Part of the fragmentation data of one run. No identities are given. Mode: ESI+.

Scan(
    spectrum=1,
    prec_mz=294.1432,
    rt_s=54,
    mass=np.array([83.0597, 84.0434, 101.0693, 120.0793, 121.0828, 166.0847, 186.0901, 231.1111, 276.1315]),
    h=np.array([8, 24, 5, 100, 9, 30, 9, 9, 14])
)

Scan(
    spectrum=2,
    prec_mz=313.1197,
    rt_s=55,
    mass=np.array([61.0106, 104.0517, 119.0475, 123.0423, 136.0741, 147.0424, 165.0531, 182.0797, 202.0851, 265.1145]),
    h=np.array([13, 64, 14, 21, 100, 15, 48, 25, 10, 12])
)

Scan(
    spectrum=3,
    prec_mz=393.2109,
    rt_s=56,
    mass=np.array([84.0434, 120.0794, 121.0825, 130.0485, 147.0750, 219.1476, 246.1425]),
    h=np.array([4, 100, 9, 39, 43, 24, 8])
)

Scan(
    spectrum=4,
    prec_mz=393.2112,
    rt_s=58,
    mass=np.array([72.0797, 84.0430, 120.0791, 121.0834, 129.0992, 130.0485, 147.0748, 183.1113, 219.1476, 246.1402]),
    h=np.array([5, 7, 100, 7, 5, 41, 40, 5, 23, 7])
)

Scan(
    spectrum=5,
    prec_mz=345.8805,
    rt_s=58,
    mass=np.array([84.0796, 91.0526, 119.0476, 129.1011, 136.0739, 137.0774, 147.1120, 173.1275, 183.1123, 201.1210]),
    h=np.array([11, 10, 17, 16, 100, 12, 6, 7, 14, 13])
)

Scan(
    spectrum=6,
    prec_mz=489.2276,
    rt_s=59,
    mass=np.array([157.0594, 199.0693, 212.0901, 216.0964, 226.0813, 227.0648, 229.1168, 244.0911, 246.1432, 359.1182]),
    h=np.array([35, 44, 46, 98, 44, 36, 35, 100, 31, 41])
)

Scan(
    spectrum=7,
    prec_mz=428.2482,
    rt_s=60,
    mass=np.array([70.0646, 86.0948, 169.1318, 171.1474, 183.1477, 197.1265, 200.1008, 201.0861, 211.1433, 218.1116]),
    h=np.array([24, 13, 90, 14, 100, 32, 72, 54, 16, 27])
)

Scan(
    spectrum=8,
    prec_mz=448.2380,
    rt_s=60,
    mass=np.array([74.0593, 119.0801, 132.1004, 140.0691, 178.0484, 195.0746, 202.1176, 219.1317, 230.1120, 329.1792]),
    h=np.array([16, 100, 22, 15, 14, 34, 14, 15, 54, 13])
)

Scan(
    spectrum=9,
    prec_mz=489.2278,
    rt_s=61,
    mass=np.array([157.0583, 187.1055, 199.0694, 212.0901, 216.0965, 226.0810, 227.0649, 244.0911, 246.1433, 359.1184]),
    h=np.array([49, 38, 42, 50, 100, 54, 34, 98, 34, 35])
)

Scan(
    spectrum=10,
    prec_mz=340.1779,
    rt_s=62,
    mass=np.array([110.0700, 130.0637, 147.0750, 155.0894, 249.0952, 266.1237, 284.1383, 288.1073, 305.1345, 323.1452]),
    h=np.array([100, 22, 14, 57, 19, 34, 25, 24, 26, 37])
)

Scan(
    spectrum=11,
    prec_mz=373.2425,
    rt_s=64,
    mass=np.array([84.0436, 86.0953, 130.0482, 147.0746, 148.0777, 199.1787, 217.0800, 243.1325, 260.1584]),
    h=np.array([10, 66, 90, 100, 5, 22, 6, 6, 25])
)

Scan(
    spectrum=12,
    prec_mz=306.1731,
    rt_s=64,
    mass=np.array([84.0433, 84.0797, 86.0954, 102.0539, 129.1004, 130.1041, 136.0746, 186.1222, 195.1112, 240.1321]),
    h=np.array([16, 34, 11, 8, 100, 7, 5, 8, 7, 13])
)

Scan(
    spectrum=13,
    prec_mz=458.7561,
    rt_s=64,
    mass=np.array([84.0800, 102.0526, 104.0695, 129.1008, 130.1058, 132.1006, 143.1167, 186.1230, 240.1330, 243.1332]),
    h=np.array([21, 10, 12, 100, 8, 9, 12, 11, 19, 10])
)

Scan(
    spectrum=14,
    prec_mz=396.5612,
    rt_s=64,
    mass=np.array([84.0798, 101.0698, 105.0641, 129.1006, 130.0854, 147.1106, 197.1273, 216.0965, 257.1218, 273.1180]),
    h=np.array([33, 19, 28, 100, 19, 24, 17, 31, 17, 23])
)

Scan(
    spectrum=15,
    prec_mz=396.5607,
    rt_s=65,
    mass=np.array([84.0432, 84.0797, 105.0638, 129.1006, 130.0842, 147.1107, 197.1274, 216.0955, 257.1215, 273.1170]),
    h=np.array([19, 39, 24, 100, 23, 20, 22, 25, 18, 20])
)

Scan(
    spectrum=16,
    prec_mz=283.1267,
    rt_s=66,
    mass=np.array([91.0525, 119.0471, 120.0801, 136.0742, 137.0582, 147.0418, 179.0678, 196.0951, 223.1064]),
    h=np.array([4, 14, 5, 100, 42, 8, 24, 14, 4])
)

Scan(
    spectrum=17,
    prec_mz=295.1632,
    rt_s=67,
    mass=np.array([84.0436, 86.0954, 102.0528, 120.0791, 121.0835, 123.0430, 136.0666, 165.0525, 166.0845, 231.1112]),
    h=np.array([23, 42, 6, 100, 9, 6, 17, 13, 22, 6])
)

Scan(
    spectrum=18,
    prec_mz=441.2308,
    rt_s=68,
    mass=np.array([70.0641, 116.0689, 169.1318, 170.1344, 197.1264, 201.1221, 227.1005, 228.1031, 229.1144, 326.1681]),
    h=np.array([8, 22, 100, 10, 52, 9, 65, 8, 7, 29])
)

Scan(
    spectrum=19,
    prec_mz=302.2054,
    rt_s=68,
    mass=np.array([72.0802, 84.0794, 86.0950, 110.0687, 120.0785, 129.1008, 185.1625, 187.1419, 189.1210, 197.1667]),
    h=np.array([19, 24, 100, 21, 21, 37, 58, 35, 15, 16])
)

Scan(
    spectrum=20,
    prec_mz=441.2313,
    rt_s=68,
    mass=np.array([70.0643, 116.0692, 169.1322, 170.1349, 197.1265, 201.1215, 227.1008, 228.1032, 229.1157, 326.1678]),
    h=np.array([12, 26, 100, 11, 47, 8, 60, 7, 7, 25])
)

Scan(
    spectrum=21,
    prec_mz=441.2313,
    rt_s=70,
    mass=np.array([70.0645, 116.0693, 169.1318, 170.1353, 197.1265, 201.1213, 227.1007, 228.1038, 229.1152, 326.1687]),
    h=np.array([12, 27, 100, 11, 46, 9, 56, 6, 7, 21])
)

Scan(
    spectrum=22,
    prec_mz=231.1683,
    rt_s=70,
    mass=np.array([70.0639, 72.0799, 86.0954, 112.0852, 132.1004, 152.0691, 185.1024, 211.1174]),
    h=np.array([7, 100, 22, 5, 13, 11, 8, 25])
)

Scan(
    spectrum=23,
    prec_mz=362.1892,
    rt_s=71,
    mass=np.array([84.0436, 86.0954, 140.0679, 144.0637, 148.0572, 162.0748, 173.1264, 185.0895, 231.0964, 249.1053]),
    h=np.array([12, 53, 19, 65, 15, 100, 12, 15, 21, 63])
)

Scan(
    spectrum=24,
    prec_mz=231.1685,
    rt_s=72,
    mass=np.array([72.0800, 73.0835, 86.0950, 132.0999, 152.0688, 211.1167]),
    h=np.array([100, 4, 20, 10, 7, 13])
)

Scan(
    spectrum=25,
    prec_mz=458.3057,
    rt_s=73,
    mass=np.array([72.0789, 115.0853, 129.1002, 132.1003, 211.1168, 228.1421, 231.1682, 232.1707, 345.2223, 458.3056]),
    h=np.array([17, 10, 18, 14, 60, 17, 100, 10, 24, 88])
)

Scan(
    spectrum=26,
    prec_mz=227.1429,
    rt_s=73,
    mass=np.array([70.0640, 72.0802, 86.0955, 93.0439, 110.0700, 115.0854, 152.0691, 156.0746, 185.1016, 211.1167]),
    h=np.array([11, 80, 40, 9, 100, 8, 23, 40, 9, 39])
)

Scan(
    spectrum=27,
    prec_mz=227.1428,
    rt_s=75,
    mass=np.array([70.0641, 72.0797, 86.0956, 93.0436, 95.0584, 110.0694, 111.0731, 152.0683, 156.0747, 211.1175]),
    h=np.array([6, 14, 26, 4, 6, 100, 5, 10, 43, 11])
)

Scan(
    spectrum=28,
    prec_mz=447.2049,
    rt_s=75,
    mass=np.array([102.0534, 132.1001, 155.0797, 173.0901, 201.0843, 201.1213, 227.0640, 245.0744, 247.1264, 316.1109]),
    h=np.array([40, 34, 20, 100, 40, 30, 14, 14, 40, 19])
)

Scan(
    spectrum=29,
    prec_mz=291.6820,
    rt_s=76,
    mass=np.array([84.0433, 84.0795, 86.0953, 110.0691, 120.0795, 129.1004, 144.0628, 152.1413, 186.1248, 225.0971]),
    h=np.array([34, 100, 19, 19, 74, 82, 58, 29, 20, 41])
)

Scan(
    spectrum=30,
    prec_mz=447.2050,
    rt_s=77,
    mass=np.array([86.0952, 102.0533, 132.0999, 155.0791, 173.0897, 201.0843, 201.1205, 212.0893, 247.1262, 316.1109]),
    h=np.array([16, 53, 43, 20, 100, 37, 30, 17, 41, 16])
)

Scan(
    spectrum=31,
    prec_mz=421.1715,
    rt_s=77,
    mass=np.array([104.0513, 144.0636, 162.0740, 167.0797, 184.1059, 188.0716, 214.0982, 233.0925, 255.0948, 273.1046]),
    h=np.array([34, 76, 53, 100, 19, 45, 38, 35, 24, 23])
)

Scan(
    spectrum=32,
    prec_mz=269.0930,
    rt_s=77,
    mass=np.array([91.0528, 119.0474, 120.0787, 121.0833, 136.0739, 137.0573, 147.0425, 166.0845, 179.0688, 196.0943]),
    h=np.array([7, 14, 88, 5, 100, 48, 9, 13, 19, 8])
)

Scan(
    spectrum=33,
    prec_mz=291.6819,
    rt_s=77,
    mass=np.array([84.0795, 86.0951, 119.0456, 120.0788, 123.0413, 129.0998, 136.0739, 144.0641, 165.0524, 182.0788]),
    h=np.array([51, 84, 21, 51, 29, 45, 100, 29, 71, 39])
)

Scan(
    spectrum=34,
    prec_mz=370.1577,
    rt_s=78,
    mass=np.array([84.0798, 102.0537, 129.0994, 136.0736, 137.0573, 147.0737, 179.0679, 196.0951, 223.1069, 283.1247]),
    h=np.array([12, 16, 11, 100, 24, 23, 51, 62, 16, 11])
)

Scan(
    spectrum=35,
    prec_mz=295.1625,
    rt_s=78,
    mass=np.array([86.0953, 87.0990, 110.0699, 119.0468, 123.0424, 136.0738, 137.0766, 147.0417, 165.0526, 182.0794]),
    h=np.array([80, 5, 4, 13, 24, 100, 7, 13, 46, 21])
)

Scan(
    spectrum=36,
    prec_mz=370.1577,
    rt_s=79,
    mass=np.array([84.0790, 102.0534, 129.1008, 136.0740, 137.0578, 147.0748, 159.0895, 179.0682, 196.0945, 223.1052]),
    h=np.array([14, 20, 19, 100, 34, 26, 12, 59, 68, 17])
)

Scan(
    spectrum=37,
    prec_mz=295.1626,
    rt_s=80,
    mass=np.array([86.0951, 87.0986, 110.0692, 119.0470, 123.0422, 136.0737, 137.0770, 147.0422, 165.0527, 182.0789]),
    h=np.array([98, 6, 5, 13, 25, 100, 8, 16, 46, 19])
)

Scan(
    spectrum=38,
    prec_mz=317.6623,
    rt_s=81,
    mass=np.array([84.0426, 84.0796, 86.0949, 129.1002, 130.1023, 141.1009, 150.0543, 156.1000, 201.1218, 213.0851]),
    h=np.array([11, 43, 32, 100, 9, 12, 12, 16, 29, 13])
)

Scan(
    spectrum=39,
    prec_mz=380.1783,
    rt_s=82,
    mass=np.array([104.0511, 120.0788, 121.0824, 126.0527, 144.0638, 147.0460, 164.0718, 189.0848, 219.1482, 233.1089]),
    h=np.array([7, 100, 10, 10, 22, 12, 15, 8, 23, 7])
)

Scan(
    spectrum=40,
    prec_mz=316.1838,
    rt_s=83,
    mass=np.array([84.0435, 84.0793, 86.0951, 129.0999, 130.1042, 148.0576, 197.1629, 222.1198, 240.1315]),
    h=np.array([5, 25, 27, 100, 7, 5, 4, 4, 23])
)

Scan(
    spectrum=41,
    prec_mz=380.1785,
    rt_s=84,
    mass=np.array([84.0428, 102.0537, 104.0519, 120.0789, 126.0514, 136.0743, 144.0633, 147.0444, 164.0692, 189.0838]),
    h=np.array([15, 15, 17, 100, 16, 19, 18, 17, 20, 14])
)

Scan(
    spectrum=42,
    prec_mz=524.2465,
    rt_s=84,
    mass=np.array([84.0421, 84.0786, 129.0999, 143.1168, 144.0634, 145.0661, 162.0746, 163.0791, 233.1121, 445.1997]),
    h=np.array([14, 25, 47, 22, 44, 19, 100, 15, 30, 14])
)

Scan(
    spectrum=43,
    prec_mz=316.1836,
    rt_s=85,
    mass=np.array([84.0420, 84.0796, 86.0948, 129.0999, 130.1035, 148.0573, 240.1317, 270.1799]),
    h=np.array([5, 22, 30, 100, 5, 4, 16, 5])
)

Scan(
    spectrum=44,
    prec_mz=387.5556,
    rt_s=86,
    mass=np.array([84.0795, 105.0638, 129.0634, 129.1004, 130.0843, 147.1098, 169.0585, 183.1107, 186.0849, 216.0949]),
    h=np.array([33, 24, 17, 100, 24, 27, 18, 20, 30, 45])
)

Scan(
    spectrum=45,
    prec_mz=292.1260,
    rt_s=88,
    mass=np.array([118.0624, 130.0627, 132.0784, 144.0784, 146.0577, 159.0891, 170.0574, 188.0680, 189.0714, 205.0941]),
    h=np.array([5, 8, 10, 15, 53, 16, 8, 100, 9, 6])
)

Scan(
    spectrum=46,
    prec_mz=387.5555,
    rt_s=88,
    mass=np.array([84.0795, 105.0647, 129.0631, 129.1001, 130.0842, 147.1105, 152.0329, 169.0595, 186.0854, 216.0947]),
    h=np.array([31, 24, 16, 100, 22, 28, 21, 18, 23, 34])
)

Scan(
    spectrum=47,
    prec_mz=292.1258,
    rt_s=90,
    mass=np.array([118.0632, 130.0633, 132.0782, 144.0783, 146.0577, 159.0895, 170.0573, 188.0680, 189.0716, 205.0949]),
    h=np.array([7, 8, 11, 16, 58, 17, 10, 100, 9, 5])
)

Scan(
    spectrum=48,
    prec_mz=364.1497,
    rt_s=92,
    mass=np.array([84.0440, 102.0528, 104.0512, 116.0681, 129.0996, 147.0451, 155.0785, 164.0709, 173.0898, 235.1078]),
    h=np.array([12, 30, 36, 10, 8, 47, 37, 100, 44, 12])
)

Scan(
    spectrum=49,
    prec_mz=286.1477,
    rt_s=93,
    mass=np.array([70.0641, 110.0696, 112.0849, 120.0783, 154.0842, 157.1066, 181.0945, 199.1047, 241.1257, 258.1530]),
    h=np.array([54, 29, 60, 100, 48, 28, 48, 55, 28, 69])
)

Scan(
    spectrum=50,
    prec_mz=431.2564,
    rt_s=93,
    mass=np.array([112.0848, 140.0791, 146.1154, 157.1060, 197.1265, 199.1052, 241.1260, 257.1466, 414.2304, 431.2563]),
    h=np.array([18, 10, 12, 10, 10, 13, 59, 11, 29, 100])
)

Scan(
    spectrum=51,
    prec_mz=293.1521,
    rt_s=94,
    mass=np.array([84.0793, 91.0528, 119.0476, 120.0790, 129.0999, 136.0735, 137.0767, 146.0573, 147.0413, 188.0671]),
    h=np.array([23, 23, 29, 26, 60, 100, 7, 10, 16, 10])
)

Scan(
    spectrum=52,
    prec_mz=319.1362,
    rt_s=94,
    mass=np.array([130.0629, 144.0778, 146.0577, 159.0892, 169.0738, 170.0574, 171.0898, 188.0680, 189.0713, 243.0739]),
    h=np.array([51, 13, 50, 22, 15, 17, 13, 100, 12, 15])
)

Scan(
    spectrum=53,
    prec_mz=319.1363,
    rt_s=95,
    mass=np.array([130.0627, 144.0782, 146.0576, 159.0887, 169.0731, 170.0574, 171.0895, 182.0571, 188.0675, 243.0728]),
    h=np.array([58, 17, 57, 25, 13, 18, 11, 11, 100, 16])
)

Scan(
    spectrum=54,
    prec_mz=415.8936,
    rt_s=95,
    mass=np.array([84.0424, 84.0791, 129.0635, 129.1001, 144.0992, 152.0324, 161.1263, 183.1105, 216.0952, 345.1335]),
    h=np.array([26, 32, 21, 100, 37, 19, 26, 19, 37, 20])
)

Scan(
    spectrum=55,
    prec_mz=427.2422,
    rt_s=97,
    mass=np.array([70.0639, 84.0789, 120.0770, 129.0995, 136.0727, 183.1461, 217.1150, 226.1512, 241.1253, 314.1665]),
    h=np.array([19, 34, 21, 100, 15, 18, 39, 24, 21, 37])
)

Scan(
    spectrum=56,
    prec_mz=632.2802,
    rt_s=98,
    mass=np.array([102.0528, 120.0633, 129.0995, 143.1149, 201.0848, 213.0842, 231.0938, 232.0972, 259.0881, 342.1255]),
    h=np.array([43, 60, 49, 30, 27, 29, 100, 17, 22, 16])
)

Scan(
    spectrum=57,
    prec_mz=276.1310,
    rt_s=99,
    mass=np.array([118.0629, 130.0622, 132.0781, 144.0779, 146.0574, 159.0889, 170.0569, 188.0678, 189.0712, 205.0938]),
    h=np.array([8, 5, 7, 14, 58, 13, 8, 100, 10, 5])
)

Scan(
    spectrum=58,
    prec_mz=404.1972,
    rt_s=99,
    mass=np.array([84.0426, 86.0951, 102.0528, 144.0628, 162.0735, 195.0732, 215.1365, 243.1298, 255.0941, 273.1046]),
    h=np.array([17, 43, 15, 100, 50, 9, 39, 9, 46, 49])
)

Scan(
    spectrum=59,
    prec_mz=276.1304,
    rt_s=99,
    mass=np.array([118.0630, 130.0624, 132.0778, 144.0779, 146.0572, 147.0599, 159.0889, 170.0573, 188.0676, 189.0708]),
    h=np.array([11, 6, 9, 18, 68, 6, 14, 9, 100, 9])
)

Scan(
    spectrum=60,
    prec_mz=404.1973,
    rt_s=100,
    mass=np.array([84.0427, 86.0951, 102.0530, 144.0629, 162.0736, 195.0724, 215.1350, 243.1296, 255.0943, 273.1043]),
    h=np.array([18, 37, 16, 100, 44, 8, 28, 11, 39, 42])
)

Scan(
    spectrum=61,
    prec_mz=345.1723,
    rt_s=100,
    mass=np.array([84.0424, 102.0523, 112.0854, 144.0624, 157.1050, 199.1038, 241.1253, 258.1509, 269.1196, 286.1459]),
    h=np.array([41, 29, 28, 83, 24, 40, 77, 83, 27, 100])
)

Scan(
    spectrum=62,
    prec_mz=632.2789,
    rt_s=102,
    mass=np.array([102.0529, 120.0630, 129.0999, 143.1158, 173.0887, 201.0828, 213.0842, 231.0939, 232.0975, 259.0891]),
    h=np.array([48, 55, 30, 33, 17, 21, 22, 100, 17, 23])
)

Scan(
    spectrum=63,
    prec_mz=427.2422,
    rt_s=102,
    mass=np.array([70.0643, 84.0797, 129.0988, 136.0743, 183.1441, 195.1124, 211.1392, 217.1145, 226.1533, 314.1665]),
    h=np.array([24, 25, 100, 13, 18, 14, 19, 52, 25, 55])
)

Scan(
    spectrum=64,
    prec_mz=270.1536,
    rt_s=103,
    mass=np.array([84.0792, 86.0933, 103.0516, 120.0780, 121.0815, 129.0991, 130.0828, 147.1099, 209.0900, 226.1171]),
    h=np.array([26, 6, 33, 100, 9, 33, 12, 14, 8, 6])
)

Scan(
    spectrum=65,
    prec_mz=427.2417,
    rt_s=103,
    mass=np.array([70.0643, 84.0791, 129.0990, 130.1026, 183.1467, 217.1151, 226.1514, 240.1316, 314.1685, 375.2158]),
    h=np.array([16, 25, 100, 13, 17, 53, 26, 12, 47, 11])
)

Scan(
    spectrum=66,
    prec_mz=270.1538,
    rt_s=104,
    mass=np.array([84.0796, 91.0522, 103.0524, 120.0782, 121.0825, 129.0998, 130.0848, 147.1107, 218.1483, 244.1266]),
    h=np.array([47, 7, 32, 100, 11, 51, 19, 10, 11, 6])
)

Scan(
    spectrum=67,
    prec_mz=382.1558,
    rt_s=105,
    mass=np.array([99.0541, 114.0523, 119.0474, 136.0728, 137.0572, 141.0632, 147.0399, 159.0734, 179.0673, 196.0936]),
    h=np.array([7, 7, 7, 100, 29, 10, 6, 35, 45, 46])
)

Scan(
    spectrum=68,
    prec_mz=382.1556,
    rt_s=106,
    mass=np.array([119.0467, 136.0733, 137.0573, 141.0622, 147.0411, 159.0740, 179.0675, 180.0708, 196.0944, 197.0961]),
    h=np.array([8, 100, 36, 8, 6, 42, 49, 6, 43, 5])
)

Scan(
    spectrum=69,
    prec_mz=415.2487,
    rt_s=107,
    mass=np.array([70.0637, 84.0785, 110.0697, 129.0992, 183.1468, 184.1472, 186.1204, 211.1412, 217.1143, 244.1603]),
    h=np.array([20, 18, 16, 60, 100, 16, 26, 32, 15, 17])
)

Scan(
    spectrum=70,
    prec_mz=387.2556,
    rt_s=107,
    mass=np.array([72.0791, 84.0795, 110.0696, 120.0772, 129.0997, 136.0739, 171.1462, 189.1198, 199.1399, 233.1252]),
    h=np.array([40, 15, 30, 12, 40, 40, 100, 30, 37, 18])
)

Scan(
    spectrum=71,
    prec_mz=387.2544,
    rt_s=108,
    mass=np.array([70.0640, 72.0791, 110.0693, 120.0760, 129.1005, 136.0735, 171.1465, 189.1195, 199.1389, 229.1499]),
    h=np.array([15, 29, 23, 22, 29, 47, 100, 25, 30, 20])
)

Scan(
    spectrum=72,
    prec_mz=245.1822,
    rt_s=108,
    mass=np.array([69.0697, 84.0796, 85.0256, 86.0948, 102.0866, 110.0680, 129.0986, 176.1127, 187.0919, 209.0901]),
    h=np.array([9, 15, 38, 100, 4, 35, 8, 10, 5, 5])
)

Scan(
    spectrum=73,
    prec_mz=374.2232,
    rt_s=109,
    mass=np.array([86.0946, 87.0975, 130.0481, 148.0571, 199.1768, 200.1800, 227.1720, 261.1412]),
    h=np.array([100, 6, 5, 18, 56, 6, 6, 15])
)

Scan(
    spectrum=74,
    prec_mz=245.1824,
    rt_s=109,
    mass=np.array([69.0686, 84.0796, 85.0270, 86.0947, 87.0970, 110.0688, 129.0995, 132.0995]),
    h=np.array([12, 7, 18, 100, 5, 25, 4, 6])
)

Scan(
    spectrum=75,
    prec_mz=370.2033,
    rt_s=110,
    mass=np.array([84.0796, 86.0946, 110.0683, 129.0993, 148.0577, 156.0759, 166.0598, 199.1775, 251.1465, 261.1420]),
    h=np.array([11, 100, 42, 17, 19, 8, 8, 37, 8, 13])
)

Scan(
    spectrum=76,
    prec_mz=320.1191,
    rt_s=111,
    mass=np.array([118.0618, 130.0633, 132.0778, 143.0424, 144.0768, 146.0570, 159.0889, 170.0567, 188.0676, 189.0715]),
    h=np.array([7, 20, 11, 8, 13, 47, 21, 10, 100, 10])
)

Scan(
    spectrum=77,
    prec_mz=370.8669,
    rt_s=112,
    mass=np.array([84.0421, 84.0797, 86.0950, 110.0701, 129.0995, 148.0567, 155.0778, 199.1770, 209.0917, 261.1387]),
    h=np.array([11, 14, 100, 39, 19, 13, 15, 34, 8, 18])
)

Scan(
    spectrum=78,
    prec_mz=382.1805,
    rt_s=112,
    mass=np.array([84.0429, 84.0792, 86.0946, 102.0532, 129.0996, 150.0555, 181.0576, 199.0672, 201.1190, 371.1699]),
    h=np.array([26, 30, 17, 13, 100, 20, 22, 14, 19, 14])
)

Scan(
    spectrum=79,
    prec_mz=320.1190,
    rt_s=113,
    mass=np.array([130.0625, 132.0776, 143.0429, 144.0778, 146.0574, 158.0797, 159.0879, 170.0568, 188.0671, 189.0704]),
    h=np.array([27, 10, 10, 16, 50, 7, 21, 14, 100, 10])
)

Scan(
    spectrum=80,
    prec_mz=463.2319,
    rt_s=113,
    mass=np.array([74.0578, 86.0951, 101.0688, 148.0577, 187.1405, 188.1443, 215.1350, 231.0919, 249.1043, 344.1793]),
    h=np.array([10, 12, 10, 33, 100, 14, 19, 10, 26, 11])
)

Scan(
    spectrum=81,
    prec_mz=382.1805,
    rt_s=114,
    mass=np.array([84.0430, 84.0791, 86.0946, 102.0528, 129.0993, 150.0551, 181.0577, 201.1201, 260.1029, 371.1692]),
    h=np.array([26, 35, 19, 14, 100, 17, 19, 16, 15, 12])
)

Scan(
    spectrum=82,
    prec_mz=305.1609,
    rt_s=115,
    mass=np.array([84.0427, 84.0789, 86.0936, 102.0523, 120.0778, 129.0983, 130.0463, 136.0730, 144.0628, 148.0562]),
    h=np.array([39, 77, 28, 22, 57, 86, 41, 100, 32, 22])
)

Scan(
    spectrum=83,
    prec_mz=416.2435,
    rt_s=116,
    mass=np.array([72.0794, 86.0951, 129.0995, 143.1160, 147.0732, 157.0939, 171.1090, 172.1131, 231.1215, 270.1761]),
    h=np.array([19, 30, 51, 33, 50, 34, 100, 13, 13, 24])
)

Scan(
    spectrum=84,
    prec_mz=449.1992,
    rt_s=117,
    mass=np.array([104.0512, 116.0683, 130.0842, 141.0614, 157.0935, 175.1042, 185.0889, 186.0922, 203.0983, 247.1057]),
    h=np.array([53, 46, 61, 34, 31, 71, 100, 15, 52, 28])
)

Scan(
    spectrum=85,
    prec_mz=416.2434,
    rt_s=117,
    mass=np.array([72.0789, 86.0948, 129.0993, 143.1145, 147.0735, 157.0945, 171.1091, 228.1320, 231.1186, 270.1777]),
    h=np.array([25, 31, 60, 35, 42, 38, 100, 10, 8, 20])
)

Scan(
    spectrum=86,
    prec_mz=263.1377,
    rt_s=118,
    mass=np.array([61.0102, 84.0790, 86.0941, 104.0506, 110.0686, 113.1049, 141.0989, 156.0746, 169.1285, 215.1347]),
    h=np.array([33, 27, 38, 100, 39, 27, 48, 24, 40, 33])
)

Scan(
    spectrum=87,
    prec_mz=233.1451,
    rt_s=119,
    mass=np.array([86.0723, 86.0943, 110.0675, 128.1039, 146.1143, 147.1200, 173.1232]),
    h=np.array([4, 100, 8, 6, 64, 5, 11])
)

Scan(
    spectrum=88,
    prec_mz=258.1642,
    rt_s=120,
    mass=np.array([70.0635, 86.0942, 110.0215, 113.1045, 116.0677, 130.0945, 141.0993, 156.1094, 158.0886, 175.1159]),
    h=np.array([9, 30, 23, 26, 27, 17, 38, 13, 23, 100])
)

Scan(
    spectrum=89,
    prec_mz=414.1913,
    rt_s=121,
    mass=np.array([110.0685, 129.0626, 156.0733, 171.0731, 187.1039, 189.0831, 201.1187, 215.0986, 217.0770, 269.1557]),
    h=np.array([52, 15, 100, 25, 41, 20, 11, 12, 14, 11])
)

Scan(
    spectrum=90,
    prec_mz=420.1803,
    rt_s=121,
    mass=np.array([126.0518, 146.0566, 159.0883, 170.0885, 171.0724, 188.0669, 189.0688, 198.0831, 205.0931, 292.1237]),
    h=np.array([29, 16, 44, 34, 26, 100, 14, 21, 30, 19])
)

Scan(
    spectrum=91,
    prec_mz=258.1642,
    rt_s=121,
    mass=np.array([70.0638, 86.0948, 110.0212, 113.1041, 116.0682, 130.0954, 141.0993, 155.1158, 158.0896, 175.1154]),
    h=np.array([21, 29, 24, 36, 38, 21, 37, 16, 24, 100])
)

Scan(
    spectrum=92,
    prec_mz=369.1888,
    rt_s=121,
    mass=np.array([84.0424, 84.0786, 102.0528, 129.0992, 130.0467, 136.0726, 147.0733, 193.0928, 241.0768, 349.1799]),
    h=np.array([53, 50, 21, 51, 100, 72, 28, 22, 29, 33])
)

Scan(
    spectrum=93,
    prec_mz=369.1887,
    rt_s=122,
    mass=np.array([84.0424, 84.0789, 102.0530, 129.0993, 130.0467, 136.0724, 147.0730, 241.0770, 331.1703, 349.1805]),
    h=np.array([55, 50, 22, 50, 100, 67, 30, 28, 18, 26])
)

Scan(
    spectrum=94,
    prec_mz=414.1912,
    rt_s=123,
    mass=np.array([110.0683, 129.0630, 156.0732, 171.0728, 187.1042, 189.0835, 215.0984, 217.0778, 229.1138, 244.0870]),
    h=np.array([59, 16, 100, 30, 47, 20, 15, 16, 12, 11])
)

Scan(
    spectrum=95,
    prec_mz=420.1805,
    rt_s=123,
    mass=np.array([126.0520, 146.0566, 159.0882, 170.0891, 171.0726, 188.0669, 198.0830, 205.0928, 292.1234, 402.1706]),
    h=np.array([24, 16, 39, 32, 21, 100, 15, 23, 12, 12])
)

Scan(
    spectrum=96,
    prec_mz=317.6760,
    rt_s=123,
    mass=np.array([70.0638, 84.0786, 91.0521, 119.0465, 129.0991, 130.0476, 136.0717, 147.0726, 227.0975, 244.1255]),
    h=np.array([21, 24, 17, 27, 95, 18, 100, 26, 24, 32])
)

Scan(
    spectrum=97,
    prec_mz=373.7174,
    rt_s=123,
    mass=np.array([84.0793, 86.0946, 129.0992, 142.1197, 144.0628, 152.1042, 187.1408, 200.1340, 215.1348, 348.1819]),
    h=np.array([24, 48, 100, 16, 18, 12, 59, 21, 16, 13])
)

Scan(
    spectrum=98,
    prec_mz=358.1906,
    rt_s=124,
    mass=np.array([70.0634, 84.0426, 102.0520, 132.0979, 197.1245, 199.1033, 200.1053, 227.0985, 243.1290, 358.1929]),
    h=np.array([44, 8, 7, 28, 31, 100, 9, 31, 57, 12])
)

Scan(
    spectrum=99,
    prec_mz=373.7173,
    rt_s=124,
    mass=np.array([84.0799, 86.0933, 129.0989, 130.1029, 142.1188, 144.0627, 187.1411, 188.1423, 200.1352, 215.1328]),
    h=np.array([14, 27, 100, 12, 11, 13, 44, 8, 17, 11])
)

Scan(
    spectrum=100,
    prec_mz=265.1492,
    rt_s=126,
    mass=np.array([72.0792, 103.0516, 120.0776, 121.0811, 166.0825]),
    h=np.array([40, 5, 100, 6, 19])
)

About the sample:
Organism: Mus musculus
Acquired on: impact
Sample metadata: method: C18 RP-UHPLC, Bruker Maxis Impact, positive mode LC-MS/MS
